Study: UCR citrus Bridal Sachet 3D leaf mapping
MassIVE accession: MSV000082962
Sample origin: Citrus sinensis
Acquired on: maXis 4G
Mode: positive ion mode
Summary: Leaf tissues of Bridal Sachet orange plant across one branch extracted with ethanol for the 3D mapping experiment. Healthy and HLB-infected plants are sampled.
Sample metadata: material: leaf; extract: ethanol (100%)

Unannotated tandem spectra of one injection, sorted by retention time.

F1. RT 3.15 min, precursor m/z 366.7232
89.0543 (100), 103.0726 (89), 117.0896 (36), 124.0802 (77), 146.0900 (37), 147.1116 (40), 166.0911 (82), 173.0942 (43), 177.0525 (34), 196.0858 (37), 217.1270 (46), 239.1465 (51), 316.2077 (37), 358.2112 (51)

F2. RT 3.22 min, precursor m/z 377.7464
89.0568 (50), 102.0652 (27), 103.0749 (41), 111.0684 (16), 124.0757 (16), 128.1117 (18), 133.0842 (100), 147.1012 (46), 151.0898 (19), 177.1133 (46), 255.1442 (16), 352.1399 (19), 362.3050 (17), 375.2369 (88)

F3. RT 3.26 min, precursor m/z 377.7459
89.0566 (100), 102.0607 (16), 103.0734 (61), 124.0785 (33), 133.0834 (51), 177.1109 (89), 199.1252 (51), 204.0696 (18), 207.1347 (21), 245.0008 (19), 258.1986 (17), 315.1326 (17), 375.2337 (60), 376.2336 (31)

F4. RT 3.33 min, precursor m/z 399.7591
87.0390 (16), 89.0558 (93), 102.0646 (16), 103.0716 (100), 124.0776 (17), 133.0823 (90), 147.1003 (45), 155.1038 (26), 177.1111 (77), 178.1137 (12), 199.1257 (43), 221.1424 (35), 265.1640 (14), 399.7532 (12)

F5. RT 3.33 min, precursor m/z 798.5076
99.0405 (6), 127.0372 (22), 133.0823 (7), 145.0482 (13), 271.0821 (8), 289.0931 (5), 332.0534 (16), 333.0606 (4), 347.0775 (100), 348.0808 (20), 349.0802 (4), 433.1392 (6), 781.4742 (10), 798.5072 (42)

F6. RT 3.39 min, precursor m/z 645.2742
161.1318 (4), 168.0998 (4), 172.0399 (4), 194.0351 (5), 282.1786 (6), 293.0700 (4), 408.1277 (5), 447.1241 (4), 483.2220 (10), 484.2273 (5), 509.1129 (4), 609.3314 (6), 643.3023 (5), 645.2745 (100)

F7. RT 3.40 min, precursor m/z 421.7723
87.0403 (17), 89.0562 (87), 103.0727 (67), 131.0673 (29), 133.0840 (100), 147.1010 (32), 177.1126 (44), 191.1297 (24), 199.1251 (38), 221.1380 (56), 265.1673 (27), 339.0403 (13), 415.2440 (15), 419.2618 (35)

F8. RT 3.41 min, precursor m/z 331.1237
87.0344 (14), 123.1159 (30), 157.0387 (16), 167.0155 (14), 177.0066 (35), 222.0807 (17), 228.0516 (14), 241.0997 (12), 243.1129 (14), 250.0922 (37), 258.0065 (13), 299.1094 (19), 321.0373 (15), 331.1248 (100)

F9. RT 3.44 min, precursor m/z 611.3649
81.0668 (20), 137.1312 (32), 149.1339 (44), 167.1437 (18), 289.2577 (57), 291.2654 (30), 307.2626 (100), 309.2802 (47), 310.2837 (24), 325.2743 (24), 327.2939 (92), 328.2923 (25), 609.2885 (34), 609.3468 (37)

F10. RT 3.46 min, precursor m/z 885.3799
127.0357 (12), 146.0598 (40), 147.0543 (9), 157.0969 (11), 260.1089 (8), 287.1370 (9), 330.1547 (15), 351.1178 (8), 385.1736 (16), 406.1054 (10), 582.2039 (10), 605.2325 (9), 869.5239 (11), 885.3807 (100)

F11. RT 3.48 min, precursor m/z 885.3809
146.0575 (17), 147.1022 (9), 162.0527 (11), 164.0720 (11), 260.1092 (11), 261.1196 (12), 276.1087 (14), 286.1566 (12), 330.1463 (28), 385.1785 (19), 389.1479 (9), 511.3059 (12), 869.5345 (12), 885.3753 (100)

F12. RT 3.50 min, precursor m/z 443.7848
89.0569 (60), 103.0733 (100), 124.0784 (22), 133.0862 (98), 147.1004 (46), 177.1149 (68), 191.1394 (21), 199.1296 (26), 206.1333 (20), 221.1383 (45), 243.1489 (23), 441.0774 (24), 441.1378 (21), 443.7794 (22)

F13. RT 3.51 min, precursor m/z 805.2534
149.0606 (13), 153.0174 (46), 153.0546 (32), 177.0541 (15), 179.0325 (29), 195.0649 (56), 245.0454 (13), 281.0669 (15), 495.1375 (18), 497.1456 (100), 498.1498 (45), 499.1647 (15), 643.1978 (13), 657.2021 (14)

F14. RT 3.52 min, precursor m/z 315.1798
84.9547 (20), 95.0144 (22), 149.0562 (18), 162.0538 (18), 195.0910 (22), 202.1013 (16), 255.1507 (21), 270.9697 (17), 278.1059 (19), 288.9130 (28), 299.1945 (18), 313.1643 (100), 313.1967 (26), 313.2211 (23)

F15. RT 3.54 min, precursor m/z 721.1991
119.0474 (19), 127.0353 (7), 147.0435 (17), 175.0435 (23), 186.0759 (7), 193.9825 (9), 200.0490 (7), 207.0646 (100), 208.0634 (12), 213.0919 (7), 221.0809 (8), 303.1965 (8), 413.1322 (13), 575.1640 (8)

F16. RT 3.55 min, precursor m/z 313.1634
95.0885 (8), 106.0340 (8), 149.0164 (6), 162.9881 (5), 179.1060 (6), 187.0072 (5), 192.9021 (5), 207.0905 (6), 215.1454 (5), 219.1011 (6), 223.0508 (5), 271.0928 (7), 285.2249 (4), 313.1649 (100)

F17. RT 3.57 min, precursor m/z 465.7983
89.0552 (40), 103.0707 (24), 133.0839 (100), 134.1002 (27), 147.0994 (45), 159.0286 (16), 161.1333 (27), 177.1132 (27), 199.1261 (39), 217.1267 (33), 263.1850 (21), 302.1172 (23), 389.1193 (16), 463.2433 (16)

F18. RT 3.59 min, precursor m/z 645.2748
155.0814 (3), 187.0146 (4), 221.1402 (4), 254.0878 (4), 285.1268 (9), 286.1291 (4), 292.0507 (4), 303.1282 (9), 362.2163 (4), 363.2268 (8), 381.1950 (3), 483.2115 (11), 540.2016 (4), 645.2789 (100)

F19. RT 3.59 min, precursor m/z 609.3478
123.1114 (27), 153.1285 (36), 159.0257 (26), 165.1243 (29), 181.1228 (23), 183.1348 (24), 289.2569 (38), 305.2504 (39), 306.2532 (30), 307.2635 (100), 308.2666 (40), 325.2750 (35), 535.2922 (26), 606.4042 (31)

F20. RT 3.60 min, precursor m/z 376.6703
219.1084 (6), 233.0846 (5), 237.0313 (5), 270.0791 (6), 296.0635 (6), 327.1418 (6), 340.6745 (8), 341.1653 (12), 344.1380 (5), 347.7281 (6), 354.6578 (49), 355.1575 (6), 362.6732 (5), 376.6677 (100)

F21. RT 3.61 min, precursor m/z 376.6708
107.0875 (4), 130.9963 (4), 175.1047 (5), 193.1001 (4), 215.0882 (6), 290.1289 (6), 310.1312 (5), 327.1722 (4), 338.1375 (4), 354.6571 (39), 355.1055 (4), 355.1606 (15), 362.6771 (4), 376.6694 (100)

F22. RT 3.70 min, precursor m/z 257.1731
133.0977 (5), 147.0445 (8), 149.0063 (12), 159.1148 (14), 168.0889 (12), 181.0937 (9), 250.9375 (6), 257.1740 (100)

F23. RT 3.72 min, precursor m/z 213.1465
126.9792 (6), 169.0608 (7), 193.9203 (5), 194.1602 (5), 195.1486 (8), 195.1721 (4), 203.0316 (7), 213.1464 (100)

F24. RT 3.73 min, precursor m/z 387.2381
135.1162 (1), 139.9799 (1), 177.0542 (1), 193.1438 (1), 241.0961 (1), 251.1948 (1), 331.2114 (1), 341.7087 (1), 368.2773 (1), 369.1888 (1), 371.2326 (1), 377.0948 (1), 379.9981 (1), 387.2385 (100)

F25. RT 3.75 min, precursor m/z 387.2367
127.0305 (1), 177.0083 (1), 177.0486 (2), 189.1646 (1), 215.1245 (1), 247.1237 (1), 266.0918 (1), 269.1351 (1), 294.3338 (1), 329.1443 (1), 368.0795 (1), 369.2633 (1), 375.0787 (1), 387.2373 (100)

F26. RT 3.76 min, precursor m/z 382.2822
81.0657 (10), 102.0621 (10), 115.0722 (100), 117.0892 (52), 173.1136 (23), 175.1309 (25), 231.1641 (24), 233.1843 (14), 253.0951 (9), 302.1208 (11), 347.2529 (14), 365.2612 (16), 367.2713 (12), 369.2767 (11)

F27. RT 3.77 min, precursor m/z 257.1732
163.1443 (1), 166.0737 (2), 167.0238 (2), 177.0128 (1), 184.9715 (1), 207.9956 (2), 213.0672 (1), 220.1416 (1), 223.1690 (1), 235.9613 (1), 237.1544 (1), 255.1660 (2), 257.1729 (100)

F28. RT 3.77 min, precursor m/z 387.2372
85.0267 (1), 151.0279 (1), 175.0795 (1), 259.1458 (1), 269.1380 (2), 269.1628 (1), 291.2260 (1), 307.9230 (1), 312.9146 (1), 329.2106 (1), 334.1629 (1), 357.1750 (1), 368.0627 (1), 387.2370 (100)

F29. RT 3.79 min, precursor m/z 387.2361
107.0860 (1), 125.0960 (1), 195.1416 (2), 234.1741 (1), 247.0327 (2), 272.1509 (1), 307.0145 (1), 334.0516 (1), 350.2492 (1), 351.7749 (1), 368.0727 (2), 385.1178 (1), 385.2216 (3), 387.2359 (100)

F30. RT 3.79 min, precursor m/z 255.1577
125.0963 (4), 151.0938 (7), 156.9756 (3), 161.0055 (5), 173.9356 (3), 211.1079 (4), 232.0467 (3), 233.0292 (6), 255.1589 (100)

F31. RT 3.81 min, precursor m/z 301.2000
135.1118 (5), 137.1536 (4), 155.0012 (4), 166.9371 (4), 189.1259 (3), 190.9481 (5), 201.0504 (11), 209.1208 (4), 211.0980 (3), 224.9032 (5), 275.2163 (5), 284.2197 (5), 299.2018 (11), 301.1990 (100)

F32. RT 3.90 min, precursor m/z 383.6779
275.1131 (3), 280.0811 (2), 298.1566 (5), 319.0667 (2), 319.1595 (3), 326.6663 (2), 354.6784 (3), 361.1094 (2), 368.6762 (4), 369.1751 (9), 369.6874 (3), 374.6729 (14), 375.1772 (6), 383.6772 (100)

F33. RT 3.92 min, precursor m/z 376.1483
130.0632 (14), 139.0311 (3), 172.0511 (2), 200.0399 (2), 229.0502 (2), 244.0890 (3), 254.0870 (3), 298.1612 (3), 302.9521 (2), 307.1084 (3), 337.2099 (2), 349.1728 (3), 374.1619 (4), 376.1490 (100)

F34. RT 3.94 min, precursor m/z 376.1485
91.0504 (5), 130.0617 (34), 170.0587 (6), 200.0233 (5), 205.0434 (5), 231.0857 (5), 249.0936 (6), 293.1316 (5), 321.0854 (6), 353.1434 (5), 358.8656 (5), 362.1512 (8), 369.0907 (6), 376.1493 (100)

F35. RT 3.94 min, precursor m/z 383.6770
130.0586 (16), 190.9639 (10), 234.9223 (10), 235.2748 (11), 245.0480 (11), 262.9481 (11), 285.0681 (10), 354.0969 (11), 366.8331 (11), 367.1199 (19), 368.6762 (13), 370.1739 (12), 374.6851 (13), 383.6789 (100)

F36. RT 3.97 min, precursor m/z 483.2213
101.0604 (7), 103.0726 (7), 117.9965 (8), 148.1147 (9), 191.0699 (12), 259.0909 (7), 266.0519 (7), 279.1740 (7), 345.1828 (7), 361.1153 (7), 363.0277 (7), 463.2321 (12), 481.2614 (8), 483.2195 (100)

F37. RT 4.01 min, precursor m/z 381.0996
149.0096 (12), 167.0313 (8), 177.0909 (11), 194.1515 (9), 199.1086 (6), 243.9300 (8), 246.1424 (9), 247.0485 (8), 305.0070 (6), 315.1786 (9), 317.0630 (8), 355.4374 (7), 366.0707 (19), 381.0960 (100)

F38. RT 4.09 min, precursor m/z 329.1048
111.1110 (4), 182.0969 (4), 267.0074 (4), 268.0747 (6), 270.0517 (5), 271.0643 (8), 283.0595 (7), 285.0768 (8), 295.0604 (5), 297.0358 (5), 299.0550 (20), 300.0612 (8), 314.0795 (17), 329.1045 (100)

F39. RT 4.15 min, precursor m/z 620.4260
87.0414 (52), 103.0701 (91), 108.0816 (57), 185.9550 (65), 196.1383 (56), 268.9340 (59), 273.1660 (54), 285.1456 (100), 349.9643 (56), 381.0833 (74), 439.2557 (52), 469.1133 (70), 544.1423 (69), 618.3807 (69)

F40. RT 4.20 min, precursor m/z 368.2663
101.0335 (9), 101.0564 (100), 102.0579 (8), 147.1160 (7), 159.0979 (9), 190.0696 (12), 193.1419 (11), 207.0605 (12), 213.0781 (10), 257.2068 (11), 301.0829 (8), 310.1245 (9), 322.0967 (10), 352.2442 (7)

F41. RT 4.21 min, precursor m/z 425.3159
95.0844 (12), 117.0883 (100), 118.0913 (9), 175.1346 (25), 177.1319 (10), 181.1226 (14), 233.1798 (19), 244.0346 (10), 290.2037 (10), 324.1378 (9), 377.1769 (10), 392.1060 (10), 423.2373 (23), 425.3145 (21)

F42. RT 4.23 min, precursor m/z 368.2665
101.0564 (100), 117.0885 (27), 217.1517 (15), 225.1186 (8), 233.1498 (13), 234.1769 (6), 249.0259 (9), 298.9952 (8), 303.1086 (11), 343.0727 (8), 348.8560 (12), 349.8659 (6), 351.2440 (28), 351.8074 (12)

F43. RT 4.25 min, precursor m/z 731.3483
150.0673 (8), 167.0677 (9), 207.0652 (9), 221.0881 (11), 270.0742 (9), 313.0756 (9), 327.0708 (8), 347.0973 (15), 369.2364 (10), 371.0179 (8), 438.3330 (11), 523.6503 (9), 525.2117 (9), 731.3449 (100)

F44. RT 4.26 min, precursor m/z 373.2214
131.0009 (5), 168.0409 (5), 180.9731 (6), 191.0222 (5), 211.0596 (24), 211.0837 (8), 212.0628 (10), 217.0819 (6), 305.1020 (6), 309.0644 (7), 313.0908 (6), 365.6649 (7), 371.2450 (17), 373.2216 (100)

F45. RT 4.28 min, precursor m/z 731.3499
166.0878 (5), 206.0155 (6), 207.0603 (8), 222.0830 (6), 270.1821 (6), 350.2565 (7), 372.1145 (5), 456.3256 (5), 460.1670 (5), 463.1884 (6), 467.2906 (7), 569.2906 (8), 570.3057 (14), 731.3447 (100)

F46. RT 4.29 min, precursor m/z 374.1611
131.0006 (13), 167.0174 (15), 172.0780 (11), 173.0291 (13), 203.0212 (11), 244.0989 (14), 244.1351 (12), 252.0950 (31), 285.1274 (16), 297.1110 (11), 325.1213 (100), 333.1219 (16), 349.0064 (13), 374.1616 (41)

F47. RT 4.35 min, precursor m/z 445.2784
81.0301 (1), 85.0576 (2), 117.0882 (5), 118.0849 (1), 175.1246 (3), 176.1375 (2), 188.1066 (1), 201.1667 (1), 304.1174 (1), 316.1445 (1), 401.1379 (2), 425.3163 (2), 443.2623 (4), 445.2784 (100)

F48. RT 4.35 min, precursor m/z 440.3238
115.0741 (35), 117.0876 (91), 132.0686 (16), 140.0667 (16), 173.1095 (15), 175.1311 (65), 231.1565 (19), 233.1799 (23), 291.2191 (34), 309.2353 (18), 399.2455 (14), 423.3077 (19), 425.3156 (52), 440.3242 (100)

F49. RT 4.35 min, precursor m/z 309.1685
98.9743 (8), 130.0442 (11), 179.1041 (7), 219.0142 (7), 224.9733 (6), 235.1862 (6), 250.1477 (8), 257.9835 (6), 258.0351 (8), 270.1641 (9), 291.1946 (9), 293.2362 (11), 307.2754 (8), 309.1706 (100)

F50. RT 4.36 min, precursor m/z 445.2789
106.0314 (1), 117.0874 (1), 118.0904 (1), 175.1312 (1), 178.1143 (1), 227.0988 (1), 251.1834 (1), 286.1094 (1), 321.2313 (1), 387.2409 (1), 411.3426 (1), 425.3064 (1), 443.2646 (2), 445.2788 (100)

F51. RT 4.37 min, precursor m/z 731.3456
194.0891 (9), 207.0662 (11), 219.0876 (10), 269.1362 (8), 407.2337 (8), 408.2401 (9), 457.1761 (8), 466.2677 (9), 515.1696 (8), 593.1772 (9), 621.0383 (8), 654.1657 (9), 729.3198 (19), 731.3483 (100)

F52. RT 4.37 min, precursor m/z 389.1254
148.0464 (11), 152.0797 (13), 205.0873 (12), 211.0434 (10), 218.0779 (10), 224.0779 (10), 341.0655 (15), 345.0974 (14), 359.0829 (60), 360.0867 (19), 371.2262 (12), 374.1014 (16), 387.2263 (15), 389.1267 (100)

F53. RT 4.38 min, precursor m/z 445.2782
135.1031 (1), 175.1319 (1), 176.1406 (1), 233.1723 (1), 256.1508 (1), 354.1106 (1), 368.1550 (1), 373.1099 (1), 405.6658 (1), 410.1668 (1), 425.3070 (1), 426.3057 (1), 443.2617 (2), 445.2800 (100)

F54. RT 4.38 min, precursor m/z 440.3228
115.0708 (18), 117.0896 (58), 118.0916 (11), 173.1128 (15), 175.1081 (12), 175.1316 (72), 191.1273 (11), 231.1577 (20), 233.1739 (31), 274.1140 (15), 289.2081 (13), 398.0920 (12), 405.2846 (31), 440.3241 (100)

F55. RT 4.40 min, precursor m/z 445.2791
178.1002 (1), 193.0388 (1), 214.0463 (1), 219.0486 (1), 259.1665 (1), 266.1035 (1), 287.1851 (1), 303.1520 (1), 306.2323 (1), 316.2066 (1), 389.2397 (1), 417.0588 (1), 443.2618 (1), 445.2795 (100)

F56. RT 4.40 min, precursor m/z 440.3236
115.0719 (49), 117.0891 (100), 173.0794 (9), 175.1324 (67), 176.1247 (13), 230.9473 (9), 231.1615 (22), 233.1773 (19), 242.0986 (9), 289.2053 (24), 360.1663 (9), 423.2970 (30), 426.3141 (15), 440.3230 (73)

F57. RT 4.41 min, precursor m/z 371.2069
174.0928 (8), 191.0163 (10), 213.0525 (10), 218.0859 (9), 238.9479 (9), 253.0433 (8), 269.0709 (9), 283.0792 (10), 295.1283 (12), 314.0873 (12), 318.1087 (13), 360.0829 (36), 369.2276 (14), 371.2079 (100)

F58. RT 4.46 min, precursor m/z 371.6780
199.1286 (4), 223.1183 (5), 230.1193 (4), 243.1108 (5), 262.1292 (4), 263.1303 (5), 275.1305 (4), 316.1417 (4), 317.1718 (6), 327.6553 (16), 327.6874 (5), 349.6669 (10), 362.6695 (9), 371.6761 (100)

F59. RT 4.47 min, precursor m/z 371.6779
153.0172 (10), 163.0711 (8), 285.1383 (7), 287.1025 (7), 299.0634 (10), 313.0460 (7), 327.0540 (9), 329.1117 (11), 340.6583 (8), 343.0823 (100), 344.0831 (28), 357.1027 (20), 358.1063 (27), 371.6783 (78)

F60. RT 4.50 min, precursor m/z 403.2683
153.0818 (1), 311.0324 (1), 311.0934 (1), 321.0902 (1), 341.1014 (1), 345.2238 (2), 356.9966 (1), 358.0939 (2), 371.0411 (1), 387.4735 (1), 401.2166 (2), 401.2511 (13), 401.2874 (2), 403.2684 (100)

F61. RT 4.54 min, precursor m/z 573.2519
99.0378 (8), 171.1143 (8), 267.1845 (9), 280.1318 (9), 322.1781 (7), 323.1812 (9), 382.2377 (11), 435.9354 (9), 498.1057 (8), 503.6915 (8), 557.3884 (8), 565.1824 (8), 568.2579 (8), 573.2560 (100)

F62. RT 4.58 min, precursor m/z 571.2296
87.0036 (2), 115.0520 (4), 117.0676 (8), 127.0345 (2), 147.0536 (5), 159.1152 (22), 160.1188 (5), 177.1267 (6), 178.1310 (3), 323.1756 (20), 324.1830 (5), 527.2499 (2), 569.2897 (3), 571.2310 (100)

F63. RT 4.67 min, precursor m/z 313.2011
149.0620 (5), 166.1537 (6), 176.9487 (7), 179.1088 (7), 183.1030 (6), 184.1323 (6), 202.0973 (8), 205.9304 (6), 229.1780 (12), 237.0808 (5), 265.0963 (7), 311.1837 (10), 311.2120 (6), 313.2024 (100)

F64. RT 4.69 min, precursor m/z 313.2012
79.0424 (4), 109.0223 (3), 128.0428 (2), 145.0443 (2), 182.1138 (3), 190.1261 (5), 236.0346 (2), 272.0987 (3), 283.1212 (3), 284.9871 (2), 295.2444 (3), 301.0739 (2), 307.2638 (3), 313.1988 (100)

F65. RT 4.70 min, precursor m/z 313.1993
101.0933 (3), 139.1097 (4), 149.0570 (3), 182.1182 (3), 214.9092 (2), 217.1265 (3), 219.0912 (3), 236.1681 (3), 241.0573 (3), 291.0092 (2), 293.1106 (3), 293.2089 (3), 311.1820 (7), 313.1987 (100)

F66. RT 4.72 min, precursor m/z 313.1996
99.0409 (4), 151.0377 (5), 157.0850 (5), 158.9916 (5), 171.1277 (5), 183.0956 (6), 198.9897 (5), 252.9501 (5), 254.0651 (5), 258.9735 (5), 272.9503 (5), 294.2346 (5), 300.0692 (5), 313.1986 (100)

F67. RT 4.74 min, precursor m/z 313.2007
101.0927 (16), 143.0956 (15), 144.0474 (13), 197.0539 (15), 203.0022 (21), 219.0979 (14), 220.9086 (19), 226.0597 (15), 254.0579 (84), 266.0971 (18), 282.0543 (100), 295.0378 (14), 300.0685 (24), 301.0695 (14)

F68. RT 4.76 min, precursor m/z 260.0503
186.0283 (18), 187.0296 (13), 195.0327 (37), 196.0315 (19), 208.0328 (13), 223.0651 (37), 224.0643 (100), 225.0448 (75), 226.0440 (57), 227.0183 (20), 227.0424 (35), 241.0259 (12), 242.9993 (14), 260.0478 (49)

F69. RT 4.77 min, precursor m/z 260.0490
158.0248 (8), 186.0298 (25), 186.2182 (6), 190.9990 (10), 195.0325 (30), 196.0321 (7), 223.0635 (53), 224.0642 (56), 225.0439 (100), 226.0439 (56), 226.9947 (7), 227.0384 (31), 228.0330 (13), 260.0501 (19)

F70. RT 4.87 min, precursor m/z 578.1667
95.0819 (8), 348.0553 (8), 358.1042 (17), 371.0655 (43), 379.0714 (11), 380.0919 (8), 386.0851 (19), 387.0972 (11), 394.0995 (17), 395.1084 (8), 401.1144 (13), 410.1219 (7), 576.4134 (8), 578.1633 (100)

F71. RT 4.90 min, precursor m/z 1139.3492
365.1000 (2), 366.0710 (4), 395.1129 (100), 396.1182 (14), 397.1059 (3), 436.1089 (2), 526.0721 (2), 532.2484 (2), 595.1800 (2), 609.1945 (2), 767.2244 (12), 768.2359 (6), 769.2272 (7), 1135.4905 (2)

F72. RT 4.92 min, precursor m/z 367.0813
115.0740 (6), 121.0994 (4), 182.0947 (4), 193.1460 (4), 247.0749 (6), 268.0373 (8), 329.0795 (4), 332.9443 (5), 334.7092 (7), 357.0870 (5), 357.1487 (12), 365.1047 (26), 365.2083 (5), 367.0830 (100)

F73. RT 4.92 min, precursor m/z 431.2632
173.0310 (8), 189.1305 (8), 191.1780 (9), 202.1072 (7), 258.1153 (7), 278.0234 (6), 292.9160 (11), 339.1418 (11), 364.1562 (7), 372.2481 (7), 418.0355 (7), 419.0735 (10), 429.2945 (7), 431.2665 (100)

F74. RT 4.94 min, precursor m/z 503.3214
88.0837 (2), 107.0838 (3), 176.1415 (3), 201.1652 (3), 262.9622 (2), 276.2784 (2), 301.3479 (3), 425.3036 (3), 446.1650 (3), 472.0550 (2), 483.3680 (6), 484.3640 (5), 501.2961 (6), 503.3205 (100)

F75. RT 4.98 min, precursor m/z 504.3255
209.1100 (3), 237.1821 (4), 325.1606 (3), 339.0336 (4), 365.1577 (4), 370.9999 (3), 378.2133 (4), 398.1768 (4), 459.1651 (4), 484.3886 (5), 501.3004 (6), 501.3450 (6), 502.2171 (6), 504.3214 (100)

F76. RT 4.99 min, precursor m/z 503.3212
117.0888 (3), 175.1353 (1), 215.0938 (1), 235.0082 (1), 322.1177 (1), 382.6859 (1), 404.9801 (1), 405.0321 (1), 443.9341 (1), 455.5180 (1), 483.3607 (3), 500.3796 (1), 501.3109 (1), 503.3203 (100)

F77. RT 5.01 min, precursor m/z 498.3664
115.0719 (50), 117.0896 (31), 118.0940 (10), 119.0859 (9), 173.1117 (8), 175.1356 (67), 233.1810 (32), 265.0828 (9), 289.1915 (17), 291.2201 (14), 330.7449 (9), 463.3382 (14), 481.3305 (11), 498.3656 (100)

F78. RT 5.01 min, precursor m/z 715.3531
307.0815 (4), 359.1327 (5), 374.2431 (4), 429.8985 (4), 450.3267 (5), 465.1620 (4), 547.2333 (4), 565.4270 (4), 575.2032 (5), 581.2519 (6), 700.6255 (4), 713.2296 (4), 713.2961 (8), 715.3505 (100)

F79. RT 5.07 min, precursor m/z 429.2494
101.0545 (11), 199.0668 (6), 212.1388 (5), 281.1729 (7), 305.1410 (6), 307.0365 (8), 314.8133 (6), 368.1870 (4), 372.2027 (6), 388.1909 (9), 424.8305 (4), 427.1304 (7), 427.2611 (13), 429.2433 (100)

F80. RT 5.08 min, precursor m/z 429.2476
155.0969 (7), 185.0574 (8), 202.8542 (6), 234.9013 (5), 254.0748 (5), 290.8673 (5), 293.0476 (8), 297.1899 (13), 325.1197 (6), 330.0949 (8), 361.0834 (5), 387.0043 (5), 404.6632 (6), 429.2514 (100)

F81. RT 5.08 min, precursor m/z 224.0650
93.0624 (18), 99.0376 (13), 126.0740 (18), 149.0219 (73), 162.9747 (12), 177.0546 (100), 179.0634 (20), 196.9785 (12), 207.0118 (13), 207.0327 (19), 209.0148 (21), 209.1326 (16), 210.0126 (13), 214.9554 (15)

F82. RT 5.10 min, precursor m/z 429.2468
117.0920 (5), 177.0539 (12), 177.1600 (9), 186.9852 (6), 194.9849 (6), 209.1160 (8), 234.9572 (6), 235.1653 (6), 270.1864 (6), 366.8431 (7), 371.0585 (6), 383.0502 (6), 384.1385 (8), 429.2469 (100)

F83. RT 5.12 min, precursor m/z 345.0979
156.0676 (4), 227.2228 (4), 286.0450 (5), 287.0615 (9), 297.0197 (4), 301.0711 (11), 313.0685 (9), 314.0416 (12), 315.0439 (6), 316.0602 (5), 329.0688 (12), 330.0744 (38), 331.0744 (8), 345.0995 (100)

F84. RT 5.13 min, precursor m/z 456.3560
115.0738 (14), 117.0895 (100), 131.1128 (20), 155.0999 (13), 175.0452 (13), 175.1337 (66), 233.1767 (47), 234.1777 (20), 239.0655 (13), 263.0541 (22), 320.9601 (13), 367.2701 (14), 439.3306 (52), 456.3531 (59)

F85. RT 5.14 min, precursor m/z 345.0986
169.0159 (8), 191.0468 (8), 195.0590 (8), 202.0982 (9), 286.0515 (8), 287.0538 (8), 297.0418 (22), 301.0725 (8), 302.0796 (11), 312.0631 (15), 315.0547 (37), 316.0585 (9), 330.0761 (30), 345.1031 (100)

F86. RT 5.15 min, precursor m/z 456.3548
117.0874 (85), 137.0901 (11), 175.1302 (47), 218.0314 (12), 229.0026 (15), 233.1758 (42), 255.8951 (13), 263.0557 (29), 265.2065 (10), 368.8889 (14), 370.0904 (10), 413.2497 (12), 439.3214 (64), 456.3523 (100)

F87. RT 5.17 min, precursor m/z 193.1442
83.0452 (13), 83.0697 (100), 100.0754 (14), 110.0897 (14), 117.0855 (10), 120.0550 (12), 126.9920 (11), 129.0577 (13), 135.0469 (16), 138.0682 (12), 138.1119 (16), 161.0894 (12), 162.0935 (13), 165.0889 (15)

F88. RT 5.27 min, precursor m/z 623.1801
121.1000 (10), 199.1226 (10), 387.0675 (10), 401.0772 (62), 402.0788 (15), 407.0626 (10), 409.0879 (30), 410.0760 (25), 416.0943 (22), 418.0945 (10), 425.1158 (17), 615.6570 (12), 616.1760 (12), 623.1760 (100)

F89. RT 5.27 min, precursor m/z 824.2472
395.0757 (18), 396.0760 (5), 401.0724 (2), 410.0980 (7), 425.1230 (100), 426.1268 (16), 623.1795 (3)

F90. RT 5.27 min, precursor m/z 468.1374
227.0873 (4), 244.0273 (4), 308.0743 (3), 373.1099 (3), 395.0768 (18), 401.0798 (10), 410.1009 (10), 425.0445 (3), 425.1215 (100), 426.1229 (21), 427.1194 (3), 431.1176 (23), 432.1125 (4), 440.1342 (5)

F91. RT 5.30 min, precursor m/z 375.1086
169.0123 (5), 197.0099 (5), 215.0209 (3), 227.0583 (3), 317.0647 (4), 327.0501 (12), 328.0499 (4), 330.0512 (4), 345.0614 (30), 346.0688 (7), 360.0826 (9), 373.1345 (4), 373.2589 (79), 375.1104 (100)
